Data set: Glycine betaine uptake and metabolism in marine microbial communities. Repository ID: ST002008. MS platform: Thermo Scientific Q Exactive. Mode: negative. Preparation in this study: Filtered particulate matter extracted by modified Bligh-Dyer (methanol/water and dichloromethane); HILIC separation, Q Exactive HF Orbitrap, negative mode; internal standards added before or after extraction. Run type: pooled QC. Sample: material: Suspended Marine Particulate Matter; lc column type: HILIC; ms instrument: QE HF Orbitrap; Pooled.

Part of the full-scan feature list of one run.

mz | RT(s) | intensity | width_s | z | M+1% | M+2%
97.0395 | 420 | 2.1e5 | 6 | - | - | -
108.0555 | 420 | 2.1e5 | 8 | - | - | -
134.0713 | 420 | 1.6e5 | 7 | - | - | -
137.0344 | 420 | 1.4e5 | 8 | - | - | -
165.0772 | 420 | 1.3e5 | 7 | - | - | -
358.8738 | 420 | 1.3e5 | 7 | - | - | -
87.0187 | 420 | 9.8e4 | 21 | - | - | -
134.0349 | 421 | 3.5e5 | 10 | - | - | -
121.0508 | 422 | 8.0e5 | 9 | - | - | -
163.0615 | 422 | 4.1e5 | 9 | - | - | -
111.0188 | 422 | 1.1e5 | 10 | - | - | -
160.0618 | 422 | 8.2e4 | 5 | - | - | -
220.7664 | 423 | 1.9e5 | 16 | - | - | -
135.0553 | 423 | 7.9e4 | 8 | - | - | -
299.6850 | 424 | 5.8e5 | 59 | - | - | -
214.0805 | 425 | 2.5e5 | 6 | - | - | -
213.0730 | 425 | 1.5e5 | 6 | - | - | -
160.8420 | 428 | 5.0e5 | 31 | - | - | -
78.9119 | 428 | 2.7e5 | 15 | - | - | -
61.1144 | 429 | 8.5e5 | 17 | - | - | -
219.8974 | 429 | 1.5e5 | 24 | - | - | -
223.8932 | 429 | 1.4e5 | 24 | - | - | -
96.9762 | 429 | 1.2e5 | 10 | - | - | -
92.0493 | 429 | 1.0e5 | 26 | - | - | -
89.0231 | 429 | 9.1e4 | 10 | - | - | -
60.9566 | 430 | 3.1e5 | 25 | - | - | -
137.9394 | 430 | 1.6e5 | 23 | - | - | -
216.8979 | 430 | 1.5e5 | 8 | - | - | -
179.8435 | 431 | 4.8e5 | 18 | - | - | -
60.9474 | 431 | 4.2e5 | 13 | - | - | -
61.0358 | 431 | 3.8e5 | 8 | - | - | -
167.8507 | 431 | 3.2e5 | 54 | - | - | -
176.8488 | 431 | 2.4e5 | 32 | - | - | -
208.0611 | 431 | 1.1e5 | 7 | - | - | -
181.8414 | 433 | 3.9e5 | 15 | - | - | -
390.8213 | 433 | 3.3e5 | 29 | - | - | -
221.8953 | 433 | 2.6e5 | 20 | - | - | -
158.8441 | 433 | 2.4e5 | 32 | - | - | -
154.0863 | 433 | 1.6e5 | 30 | - | - | -
61.0083 | 433 | 1.6e5 | 17 | - | - | -
80.0105 | 434 | 1.7e5 | 19 | - | - | -
100.0028 | 434 | 9.1e4 | 7 | - | - | -
61.0268 | 435 | 3.5e5 | 58 | - | - | -
266.7344 | 436 | 2.6e5 | 30 | - | - | -
182.8397 | 436 | 1.2e5 | 8 | - | - | -
262.7385 | 437 | 5.6e5 | 28 | - | - | -
392.8194 | 438 | 3.4e5 | 35 | - | - | -
116.9333 | 438 | 3.2e5 | 69 | - | - | -
226.0540 | 438 | 3.1e5 | 10 | - | - | -
133.0508 | 439 | 1.6e5 | 6 | - | - | -
124.0505 | 439 | 9.7e4 | 6 | - | - | -
227.9338 | 440 | 2.2e5 | 15 | - | - | -
115.0388 | 440 | 1.2e5 | 12 | - | - | -
264.7365 | 440 | 5.9e5 | 29 | - | - | -
78.9235 | 440 | 2.8e5 | 9 | - | - | -
80.9217 | 440 | 2.8e5 | 11 | - | - | -
162.8400 | 440 | 2.0e5 | 35 | - | - | -
169.8487 | 442 | 4.4e5 | 37 | - | - | -
260.7407 | 443 | 1.7e5 | 27 | - | - | -
139.0155 | 443 | 1.5e5 | 12 | - | - | -
180.8262 | 444 | 6.6e5 | 47 | - | - | -
171.8468 | 444 | 1.6e5 | 45 | - | - | -
310.6744 | 444 | 1.6e5 | 28 | - | - | -
114.9349 | 445 | 4.8e5 | 4 | - | - | -
286.7310 | 446 | 1.6e5 | 17 | - | - | -
157.0114 | 446 | 1.2e5 | 10 | - | - | -
61.0166 | 447 | 9.6e5 | 11 | - | - | -
60.9672 | 447 | 4.4e5 | 11 | - | - | -
112.9980 | 447 | 2.0e5 | 23 | - | - | -
110.0347 | 447 | 1.9e5 | 19 | - | - | -
130.0862 | 447 | 1.4e5 | 5 | - | - | -
92.0493 | 448 | 1.7e5 | 17 | - | - | -
60.8696 | 449 | 7.6e5 | 5 | - | - | -
61.9985 | 449 | 2.3e5 | 21 | - | - | -
96.9686 | 449 | 1.1e5 | 9 | - | - | -
301.6737 | 450 | 1.3e5 | 10 | - | - | -
254.8818 | 450 | 1.0e5 | 5 | - | - | -
61.0272 | 451 | 2.9e5 | 8 | - | - | -
284.7330 | 451 | 1.3e5 | 20 | - | - | -
184.8222 | 452 | 5.8e5 | 51 | - | - | -
224.7624 | 452 | 4.4e5 | 29 | - | - | -
193.0499 | 452 | 1.5e5 | 26 | - | - | -
82.0286 | 453 | 4.3e5 | 8 | - | - | -
307.6775 | 453 | 2.7e5 | 60 | - | - | -
107.0238 | 453 | 2.1e5 | 7 | - | - | -
235.9111 | 453 | 1.9e5 | 18 | - | - | -
147.0666 | 453 | 1.7e5 | 8 | - | - | -
122.0348 | 453 | 1.6e5 | 8 | - | - | -
178.8472 | 453 | 1.3e5 | 18 | - | - | -
222.7644 | 454 | 4.5e5 | 63 | - | - | -
163.0615 | 454 | 1.8e5 | 11 | - | - | -
227.9304 | 455 | 2.3e5 | 33 | - | - | -
60.8696 | 457 | 7.2e5 | 14 | - | - | -
210.0589 | 457 | 2.3e5 | 16 | - | - | -
114.9350 | 458 | 5.2e5 | 15 | - | - | -
252.8840 | 458 | 1.6e5 | 14 | - | - | -
130.0862 | 458 | 2.0e5 | 16 | - | - | -
356.8754 | 458 | 1.9e5 | 16 | - | - | -
358.8736 | 458 | 1.8e5 | 9 | - | - | -
213.0730 | 458 | 1.7e5 | 9 | - | - | -
89.0231 | 458 | 1.4e5 | 11 | - | - | -
101.0232 | 458 | 9.6e4 | 7 | - | - | -
308.6761 | 459 | 4.9e5 | 47 | - | - | -
218.8956 | 459 | 2.4e5 | 34 | - | - | -
145.0509 | 460 | 9.7e5 | 9 | - | - | -
130.0400 | 460 | 6.7e5 | 7 | - | - | -
120.0556 | 460 | 6.4e5 | 8 | - | - | -
118.0399 | 460 | 5.5e5 | 6 | - | - | -
134.0349 | 460 | 5.2e5 | 10 | - | - | -
171.0669 | 460 | 5.0e5 | 6 | - | - | -
157.0510 | 460 | 4.6e5 | 9 | - | - | -
159.0666 | 460 | 3.9e5 | 15 | - | - | -
92.0493 | 461 | 1.6e5 | 10 | - | - | -
91.0289 | 463 | 8.9e5 | 8 | - | - | -
82.0398 | 463 | 8.0e5 | 4 | - | - | -
65.0133 | 463 | 7.4e5 | 7 | - | - | -
92.0242 | 463 | 7.2e5 | 6 | - | - | -
82.0285 | 463 | 5.9e5 | 5 | - | - | -
68.0129 | 463 | 5.7e5 | 5 | - | - | -
111.0552 | 463 | 4.7e5 | 11 | - | - | -
123.0552 | 463 | 4.3e5 | 13 | - | - | -
81.0445 | 463 | 4.2e5 | 6 | - | - | -
136.0505 | 463 | 4.0e5 | 18 | - | - | -
95.0239 | 463 | 3.9e5 | 5 | - | - | -
150.0663 | 463 | 3.9e5 | 11 | - | - | -
133.0509 | 463 | 3.6e5 | 6 | - | - | -
99.0187 | 463 | 3.4e5 | 7 | - | - | -
65.9971 | 463 | 3.1e5 | 10 | - | - | -
138.0662 | 463 | 2.9e5 | 7 | - | - | -
114.0185 | 463 | 2.6e5 | 11 | - | - | -
124.0505 | 463 | 2.4e5 | 9 | - | - | -
111.0187 | 463 | 1.7e5 | 9 | - | - | -
121.0396 | 463 | 1.7e5 | 7 | - | - | -
93.0081 | 463 | 1.5e5 | 6 | - | - | -
96.0079 | 463 | 1.3e5 | 11 | - | - | -
137.0345 | 463 | 1.2e5 | 11 | - | - | -
184.0620 | 463 | 1.0e5 | 9 | - | - | -
105.0446 | 464 | 5.0e5 | 9 | - | - | -
131.0352 | 464 | 4.9e5 | 11 | - | - | -
148.0506 | 464 | 4.5e5 | 9 | - | - | -
121.0508 | 464 | 3.9e5 | 21 | - | - | -
300.6846 | 464 | 3.7e5 | 33 | - | - | -
90.0085 | 464 | 2.4e5 | 6 | - | - | -
144.0557 | 464 | 2.2e5 | 10 | - | - | -
74.0234 | 464 | 2.1e5 | 22 | - | - | -
96.0555 | 464 | 2.0e5 | 13 | - | - | -
108.0191 | 464 | 1.6e5 | 6 | - | - | -
283.1299 | 465 | 4.6e5 | 21 | - | - | -
60.9567 | 465 | 3.1e5 | 49 | - | - | -
220.8938 | 465 | 1.1e5 | 9 | - | - | -
254.8821 | 465 | 8.3e4 | 10 | - | - | -
188.0926 | 466 | 8.0e4 | 8 | - | - | -
61.0017 | 468 | 5.6e5 | 3 | - | - | -
100.0028 | 468 | 1.0e5 | 9 | - | - | -
390.8211 | 468 | 1.0e5 | 11 | - | - | -
339.9040 | 469 | 4.6e5 | 30 | - | - | -
110.0347 | 470 | 2.6e5 | 15 | - | - | -
124.0505 | 470 | 2.2e5 | 5 | - | - | -
129.0910 | 470 | 1.7e5 | 8 | - | - | -
100.0392 | 470 | 1.6e5 | 14 | - | - | -
102.0548 | 470 | 1.6e5 | 18 | - | - | -
87.0187 | 470 | 1.3e5 | 11 | - | - | -
61.0173 | 471 | 6.8e5 | 9 | - | - | -
114.9350 | 471 | 5.1e5 | 25 | - | - | -
137.9395 | 471 | 1.5e5 | 40 | - | - | -
129.0376 | 471 | 8.6e4 | 14 | - | - | -
227.9285 | 473 | 2.2e5 | 25 | - | - | -
171.8469 | 473 | 1.1e5 | 6 | - | - | -
61.0269 | 474 | 3.1e5 | 11 | - | - | -
80.0105 | 475 | 1.7e5 | 37 | - | - | -
89.0231 | 475 | 1.2e5 | 11 | - | - | -
61.0095 | 476 | 2.1e5 | 18 | - | - | -
116.0704 | 477 | 1.7e5 | 13 | - | - | -
63.9994 | 477 | 1.5e5 | 6 | - | - | -
139.0156 | 477 | 1.1e5 | 7 | - | - | -
122.0843 | 477 | 5.3e5 | 14 | - | - | -
74.9925 | 477 | 2.7e5 | 38 | - | - | -
61.1144 | 478 | 8.7e5 | 8 | - | - | -
60.8695 | 478 | 8.6e5 | 5 | - | - | -
178.0714 | 478 | 1.9e5 | 14 | - | - | -
213.0729 | 478 | 1.7e5 | 31 | - | - | -
130.0861 | 478 | 8.5e4 | 7 | - | - | -
184.0851 | 479 | 7.5e5 | 15 | - | - | -
132.0556 | 480 | 8.2e5 | 8 | - | - | -
145.0509 | 480 | 5.5e5 | 12 | - | - | -
130.0400 | 480 | 3.7e5 | 9 | - | - | -
131.0352 | 480 | 2.8e5 | 10 | - | - | -
72.0078 | 480 | 1.8e5 | 25 | - | - | -
131.0832 | 480 | 1.7e5 | 18 | - | - | -
151.0616 | 480 | 1.3e5 | 13 | - | - | -
172.0620 | 480 | 8.2e4 | 8 | - | - | -
81.0445 | 481 | 2.2e5 | 8 | - | - | -
138.0662 | 481 | 1.4e5 | 9 | - | - | -
97.0395 | 482 | 1.5e5 | 10 | - | - | -
348.8695 | 483 | 3.4e5 | 9 | - | - | -
346.8717 | 483 | 3.3e5 | 18 | - | - | -
227.2014 | 483 | 1.2e5 | 8 | - | - | -
257.7335 | 484 | 4.1e5 | 9 | - | - | -
123.9009 | 484 | 3.8e5 | 21 | - | - | -
90.9701 | 484 | 2.6e5 | 36 | - | - | -
